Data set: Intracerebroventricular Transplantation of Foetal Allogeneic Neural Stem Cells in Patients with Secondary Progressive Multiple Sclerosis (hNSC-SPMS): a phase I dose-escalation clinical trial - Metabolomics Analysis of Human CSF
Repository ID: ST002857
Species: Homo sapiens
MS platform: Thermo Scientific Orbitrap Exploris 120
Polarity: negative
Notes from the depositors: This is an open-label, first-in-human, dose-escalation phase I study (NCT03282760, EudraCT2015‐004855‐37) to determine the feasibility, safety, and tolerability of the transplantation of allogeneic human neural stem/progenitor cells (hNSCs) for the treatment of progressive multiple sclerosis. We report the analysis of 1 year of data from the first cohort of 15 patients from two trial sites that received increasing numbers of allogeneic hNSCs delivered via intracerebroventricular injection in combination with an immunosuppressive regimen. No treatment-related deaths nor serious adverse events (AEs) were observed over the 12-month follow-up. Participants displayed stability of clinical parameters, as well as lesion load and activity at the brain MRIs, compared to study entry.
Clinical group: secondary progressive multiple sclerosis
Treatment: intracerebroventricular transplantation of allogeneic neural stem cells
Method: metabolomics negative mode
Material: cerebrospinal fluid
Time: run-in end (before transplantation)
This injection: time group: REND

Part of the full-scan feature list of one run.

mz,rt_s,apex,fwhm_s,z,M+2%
374.0448,221,2.3e5,2,-,-
611.3835,221,1.6e5,5,-,-
82.9542,221,1.5e5,9,-,-
298.0464,221,1.3e6,4,-,-
299.0988,221,7.9e5,4,-,-
135.8948,221,6.1e5,3,-,-
521.0829,221,6.0e5,4,1,-
74.9908,221,5.7e5,3,-,-
802.1957,221,2.6e5,3,-,-
576.1616,221,2.5e5,3,-,-
93.0013,221,2.4e5,2,-,-
137.8919,221,1.9e5,4,-,-
389.0766,221,1.7e5,4,-,-
447.0639,221,4.6e5,3,-,-
74.9900,221,3.0e5,4,-,-
781.0939,221,2.6e5,2,-,-
211.0464,221,2.4e5,4,-,-
132.9002,221,2.2e5,8,-,-
468.2900,221,2.0e5,2,-,-
169.0345,221,2.0e5,4,-,-
587.3393,221,1.9e5,3,-,-
226.0319,221,1.7e5,3,-,-
299.0264,222,4.8e5,4,-,-
275.0543,222,6.5e5,5,-,-
92.0216,222,4.9e5,3,-,-
315.0579,222,4.3e5,4,-,-
168.0411,222,4.2e5,4,-,-
419.1513,222,3.4e5,4,-,-
93.0189,222,3.2e5,4,-,-
242.0633,222,2.7e5,2,-,-
523.0800,222,2.5e5,4,-,-
201.9575,222,2.4e5,2,-,-
242.0670,222,1.6e5,3,-,-
93.0207,222,1.5e5,3,-,-
808.1926,222,4.6e5,1,-,-
801.1969,222,3.8e5,1,-,-
746.1185,222,3.5e5,2,1,-
745.1176,222,3.5e5,3,-,-
166.9937,222,3.4e5,8,-,-
930.1333,222,2.8e5,4,-,-
500.0897,222,1.8e5,3,-,-
448.0639,222,1.4e5,5,-,-
173.0252,222,1.5e5,2,-,-
655.1226,223,5.6e5,2,1,-
299.0809,223,2.7e5,6,-,-
214.8593,223,1.5e5,5,-,-
748.1478,223,1.3e6,2,1,43
523.0620,223,5.1e5,2,1,-
653.0894,223,1.2e5,3,-,-
879.0855,223,1.0e6,2,1,-
763.1483,223,2.4e5,2,1,-
256.8464,223,2.0e5,5,-,-
932.1311,223,1.6e5,4,-,-
655.0687,223,1.4e5,5,-,-
720.1500,223,1.0e5,3,-,-
732.1216,223,9.4e4,2,-,-
825.1459,224,3.4e5,2,1,-
423.0743,224,1.3e5,2,-,-
579.0704,224,1.0e5,2,-,-
99.9257,224,6.6e5,9,-,-
883.0819,224,1.9e5,2,-,-
82.9542,224,1.4e5,3,-,-
112.9551,224,1.3e5,3,-,-
821.1162,224,6.4e5,2,1,58
761.1496,224,3.7e5,2,1,-
574.1099,224,1.6e5,4,-,-
222.1212,224,1.3e5,4,-,-
677.0925,224,1.3e5,2,-,-
753.1028,224,1.2e5,1,-,-
297.1531,224,1.2e5,3,-,-
509.0646,224,1.2e5,2,-,-
449.0437,224,1.1e5,2,-,-
248.0799,224,3.5e5,3,2,-
857.0928,224,2.9e5,2,1,79
114.9363,224,2.1e5,4,-,-
240.0772,224,2.0e5,3,-,-
731.0664,224,1.8e5,2,1,-
367.2155,224,1.4e5,4,-,-
731.1209,224,1.3e5,4,-,-
417.3405,225,5.4e5,3,1,-
803.1065,225,5.1e5,2,1,44
902.5221,225,3.1e5,3,1,-
579.3573,225,1.4e5,4,1,-
779.1165,225,1.3e5,2,-,-
897.1540,225,1.3e5,4,-,-
597.3680,225,1.1e5,3,-,-
419.1516,225,1.1e5,4,-,-
407.2656,225,1.0e5,5,-,-
313.1147,225,8.5e4,2,-,-
285.0832,225,3.4e5,4,-,-
306.1966,225,1.9e5,2,-,-
953.1222,225,1.5e5,3,-,-
411.1697,225,1.5e5,2,-,-
535.0986,225,1.4e5,1,-,-
729.1780,225,1.3e5,3,1,-
512.3617,225,1.3e5,3,-,-
269.2487,225,1.2e5,3,-,-
72.9931,225,1.2e5,2,-,-
237.0984,225,1.2e5,3,-,-
781.1141,225,9.0e4,1,-,-
371.1201,225,8.5e4,3,-,-
300.0981,225,7.5e4,2,-,-
507.1216,225,1.0e6,5,1,20
893.1559,225,7.2e5,5,1,68
373.0451,225,6.2e5,8,1,19
101.0244,225,6.1e5,3,-,-
403.3065,225,5.4e5,4,1,-
467.2866,225,5.0e5,4,-,-
87.0088,225,4.7e5,5,-,-
593.3733,225,4.5e5,8,-,-
647.1273,225,4.0e5,3,1,-
581.1406,225,3.0e5,4,1,37
425.1854,225,2.9e5,3,-,-
449.2945,225,2.9e5,3,-,-
343.1711,225,2.3e5,2,-,-
686.1156,225,2.1e5,2,1,-
140.9861,225,1.7e5,3,-,-
819.1365,225,1.6e5,2,-,-
207.1058,225,1.6e5,4,-,-
163.0401,225,1.5e5,3,-,-
702.5973,225,1.3e5,3,-,-
163.0614,225,1.1e5,2,-,-
780.1170,225,1.1e5,2,-,-
951.2340,225,1.0e5,3,-,-
687.5784,225,1.0e5,3,-,-
955.1212,225,9.1e4,3,-,-
451.2917,225,9.0e4,2,-,-
174.8872,225,8.7e4,3,-,-
231.0875,225,8.5e4,2,-,-
449.0610,225,6.2e4,2,-,-
645.1304,225,6.2e5,5,-,-
473.3851,225,5.2e5,3,1,-
329.2882,225,3.7e5,2,1,-
617.4822,225,2.3e5,2,1,-
403.3246,225,2.1e5,3,-,-
803.1614,225,1.7e5,3,1,-
241.2173,225,1.6e5,16,-,-
225.0077,225,1.4e5,5,-,-
447.0814,225,1.4e5,6,-,-
721.0923,225,1.1e5,1,-,-
847.5823,225,1.0e5,2,-,-
171.0663,225,9.6e4,3,-,-
744.1945,225,8.6e4,3,-,-
727.1075,225,7.0e4,2,-,-
128.0354,226,1.1e6,1,-,-
876.5065,226,4.9e5,2,1,21
511.3586,226,4.8e5,3,-,-
129.0557,226,2.7e5,5,-,-
281.2486,226,2.5e5,8,-,-
371.0659,226,2.1e5,3,-,-
159.0663,226,1.7e5,3,-,-
121.0295,226,1.7e5,5,-,-
131.0350,226,1.6e5,3,-,-
926.5221,226,1.5e5,2,1,-
617.2309,226,1.5e5,2,1,-
607.2026,226,1.4e5,2,-,-
371.1381,226,1.4e5,3,-,-
683.1723,226,1.2e5,6,-,-
516.3911,226,1.2e5,2,-,-
609.1992,226,1.1e5,1,-,-
161.1003,226,1.0e5,2,-,-
817.1575,226,9.0e4,3,-,-
279.2329,226,9.0e4,4,-,-
372.2939,226,8.7e4,2,-,-
721.1470,226,8.6e4,1,-,-
201.0769,226,8.2e4,2,-,-
851.4936,226,8.1e4,1,-,-
156.0013,226,7.2e4,2,-,-
189.0768,226,7.0e4,3,-,-
299.0504,226,6.4e4,2,-,-
707.0947,226,6.2e4,3,-,-
155.0018,226,1.3e6,2,-,-
103.0401,226,1.1e6,3,-,-
669.1750,226,7.1e5,2,1,36
701.5942,226,3.3e5,3,-,-
685.1153,226,3.3e5,2,-,-
117.0193,226,3.2e5,2,-,-
253.2173,226,3.1e5,4,-,-
94.9806,226,2.5e5,2,-,-
172.9580,226,2.4e5,1,-,-
103.0037,226,2.1e5,2,-,-
179.0350,226,2.1e5,2,-,-
117.0557,226,1.4e5,5,-,-
789.1446,226,1.2e5,2,1,-
161.9136,226,1.1e5,3,-,-
215.0925,226,1.1e5,3,-,-
705.0970,226,1.0e5,2,-,-
259.1187,226,1.0e5,1,-,-
132.9002,226,1.0e5,2,-,-
203.0562,226,9.9e4,1,-,-
768.5312,226,9.9e4,2,-,-
547.4221,226,9.7e4,3,-,-
743.1938,226,9.3e4,4,-,-
173.0455,226,9.1e4,3,-,-
744.5553,226,9.1e4,2,-,-
179.0561,226,8.9e4,11,-,-
536.3810,226,8.9e4,4,-,-
93.0013,226,8.7e4,4,-,-
672.1192,226,8.2e4,2,-,-
835.1323,226,8.0e4,3,-,-
403.2888,226,7.6e4,3,-,-
219.0874,226,7.5e4,2,-,-
137.0357,226,7.1e4,3,-,-
855.6596,226,6.1e4,4,-,-
804.5760,226,1.3e6,3,1,14
868.6074,226,8.9e5,2,1,26
830.5919,226,8.7e5,2,1,26
792.5760,226,8.4e5,2,1,16
593.1224,226,7.8e5,6,1,23
445.0847,226,7.6e5,7,1,-
794.5473,226,4.7e5,2,1,41
778.5597,226,3.3e5,2,1,-
854.5918,226,3.1e5,3,1,-
820.5636,226,2.6e5,3,1,27
869.6751,226,2.2e5,2,1,-
900.5944,226,1.8e5,2,1,-
871.6915,226,1.4e5,2,-,-
519.1037,226,1.4e5,4,-,-
729.1416,226,1.4e5,2,-,-
75.0088,226,1.2e5,5,-,-
311.0993,226,9.5e4,3,-,-
185.0820,226,7.8e4,4,-,-
450.2971,226,6.4e4,3,-,-
171.0483,226,6.2e4,2,-,-
351.2028,226,9.7e5,4,1,9
655.1593,226,7.0e5,3,1,38
223.7983,226,1.7e5,2,-,-
715.1259,226,1.3e5,2,1,-
801.5765,226,1.0e5,2,-,-
688.5806,226,9.0e4,2,-,-
886.5790,226,7.9e4,1,-,-
521.1373,227,1.2e6,21,-,-
160.9355,227,2.9e5,2,-,-
173.0819,227,2.0e5,2,-,-
167.8367,227,1.6e5,1,-,-
169.8336,227,1.6e5,1,-,-
212.8347,227,9.5e4,3,-,-
171.8318,227,7.0e4,2,-,-
103.9567,227,6.3e4,6,-,-
187.0976,227,2.5e5,2,-,-
221.8005,227,1.4e5,3,-,-
225.7958,227,9.9e4,2,-,-
145.0507,227,2.0e5,4,-,-
403.2703,227,6.7e4,7,-,-
201.0255,228,9.7e5,2,1,15
234.9758,228,6.3e5,2,-,-
217.0031,228,5.0e5,2,-,-
522.1374,228,4.7e5,15,-,-
235.9737,228,3.2e5,2,-,-
187.0099,228,2.4e5,2,-,-
236.9712,228,2.4e5,2,-,-
134.0473,228,1.8e5,6,-,-
223.0206,228,1.5e5,2,-,-
202.9874,228,1.3e5,1,-,-
136.8632,228,1.1e5,1,-,-
419.3198,228,1.0e5,1,-,-
653.1435,228,9.8e4,5,1,-
171.0275,228,9.0e4,1,-,-
102.9569,228,8.6e4,2,-,-
142.9752,228,8.2e4,2,-,-
156.9909,228,3.4e5,2,-,-
523.1334,228,2.8e5,14,1,-
157.0870,228,2.5e5,3,-,-
100.9336,228,2.4e5,2,-,-
115.0401,228,1.8e5,13,-,-
143.0714,228,1.3e5,7,-,-
146.9660,228,1.2e5,1,-,-
144.9235,228,8.1e4,2,-,-
208.9345,228,6.5e4,1,-,-
159.1027,228,6.0e4,4,-,-
196.9015,228,7.5e5,2,-,-
171.1027,228,4.2e5,2,-,-
149.0609,228,2.1e5,4,-,-
162.9312,228,1.4e5,1,-,-
297.2436,228,1.0e5,8,-,-
315.1812,228,6.4e4,2,-,-
173.1183,228,6.2e4,3,-,-
118.9244,228,9.5e5,1,-,-
201.8928,228,3.1e5,1,-,-
176.9493,228,2.2e5,3,-,-
242.1761,228,1.8e5,1,-,-
185.1183,228,1.6e5,2,-,-
119.9244,228,1.0e5,1,-,-
174.9539,228,6.9e4,3,-,-
232.9246,228,6.0e4,2,-,-
278.8702,229,5.8e5,1,-,-
103.0037,229,5.3e5,2,-,-
277.8744,229,5.2e5,2,-,-
122.9695,229,3.8e5,1,-,-
180.9405,229,3.2e5,1,-,-
156.9974,229,1.8e5,2,-,-
416.8144,229,1.8e5,1,-,-
213.1496,229,1.4e5,1,-,-
161.9136,229,1.4e5,2,-,-
358.8432,229,1.3e5,1,-,-
311.1687,229,1.1e5,2,-,-
100.9676,229,1.1e5,1,-,-
240.9082,229,9.9e4,2,-,-
320.8805,229,7.4e4,1,-,-
199.1340,229,7.2e4,4,-,-
129.0921,229,6.1e4,5,-,-
96.9601,229,1.3e6,2,-,-
98.9720,229,1.0e6,2,-,-
178.9449,229,4.6e5,2,-,-
354.8518,229,2.8e5,2,1,97
238.9120,229,2.3e5,2,-,-
96.9763,229,1.9e5,2,-,-
436.8205,229,1.4e5,1,1,-
158.9931,229,1.4e5,2,-,-
122.0724,229,1.3e5,3,-,-
196.8853,229,1.1e5,2,-,-
143.1077,229,9.8e4,4,-,-
158.9254,229,8.7e4,1,-,-
318.8848,229,8.7e4,1,-,-
258.9179,229,8.3e4,2,-,-
234.8199,229,8.3e4,1,-,-
223.0823,229,8.3e4,25,-,-
238.8916,229,7.0e4,1,-,-
392.8243,229,6.7e4,2,-,-
317.9222,229,6.5e4,1,-,-
129.0194,229,6.4e4,3,-,-
236.9160,229,2.3e5,2,-,-
137.8919,229,2.1e5,5,-,-
334.7975,229,2.0e5,4,1,69
575.1036,229,1.1e5,2,1,47
290.9033,229,1.0e5,2,-,-
292.8996,229,9.2e4,1,-,-
504.1220,229,8.0e4,2,-,-
325.1845,229,7.5e4,2,-,-
173.0091,229,7.2e4,2,-,-
574.1044,229,6.7e4,2,-,-
372.8625,229,6.7e4,1,-,-
256.9223,229,6.4e4,2,-,-
257.1758,229,5.5e5,1,1,-
157.1234,229,4.1e5,2,1,-
338.7953,229,2.7e5,3,-,-
339.7963,229,1.5e5,4,-,-
569.1052,229,7.3e4,2,-,-
204.9040,229,6.9e4,3,-,-
135.8948,230,6.5e5,6,-,-
340.7960,230,3.6e5,3,1,36
162.8935,230,3.4e5,5,-,-
132.9002,230,2.4e5,6,-,-
237.8712,230,2.3e5,5,-,-
159.8939,230,2.1e5,4,-,-
156.8949,230,2.0e5,5,-,-
164.8955,230,1.7e5,4,-,-
352.8562,230,1.5e5,4,1,-
158.8930,230,1.1e5,1,-,-
133.0143,230,8.1e4,13,-,-
171.1391,230,4.1e5,2,-,-
240.8708,230,3.6e5,5,-,-
238.8701,230,2.5e5,4,-,-
234.8721,230,2.5e5,4,-,-
337.7965,230,2.4e5,4,-,-
160.8927,230,2.2e5,5,-,-
161.8941,230,1.5e5,4,-,-
242.8727,230,1.5e5,4,-,-
820.5695,230,1.1e5,4,-,-
316.8901,230,9.6e4,18,-,-
114.9360,230,4.4e5,2,-,-
271.2279,230,1.1e5,2,-,-
143.9157,230,6.9e4,4,-,-
269.2122,231,1.9e5,6,-,-
221.0668,231,1.6e5,25,-,-
274.8793,231,1.6e5,5,-,-
236.8705,231,1.5e5,4,-,-
239.8714,231,1.4e5,5,-,-
339.0028,231,1.2e5,10,-,-
346.0558,231,7.2e4,5,-,-
154.9474,231,6.1e4,8,-,-
130.9312,231,3.4e5,6,-,-
132.9294,231,1.6e5,6,-,-
185.1547,231,1.2e5,2,-,-
205.8671,231,7.1e4,4,-,-
147.9465,231,1.7e5,9,-,-
114.9360,232,5.1e5,1,-,-
199.1703,232,1.9e5,2,-,-
176.8953,232,1.1e5,8,-,-
204.9704,232,6.1e4,2,-,-
116.9343,232,1.9e5,8,-,-
65.0145,232,5.1e5,13,-,-
383.1895,232,4.3e5,3,1,-
118.9269,232,3.0e5,5,-,-
192.9114,232,2.8e5,11,-,-
379.2521,232,9.0e4,3,-,-
302.9167,233,6.2e4,10,-,-
195.9058,233,7.9e5,12,-,-
225.1860,233,1.2e5,2,-,-
329.2698,233,1.2e5,3,-,-
196.9044,233,7.0e4,7,-,-
118.9269,233,2.7e5,3,-,-
273.8831,233,1.3e5,9,-,-
213.1860,233,1.1e5,3,-,-
204.9705,233,1.1e5,2,-,-
272.8832,234,5.2e5,9,-,-
595.4946,234,1.0e5,4,1,-
196.9101,235,8.6e4,10,-,-
201.9063,235,6.5e4,17,-,-
96.9697,236,3.5e5,19,-,-
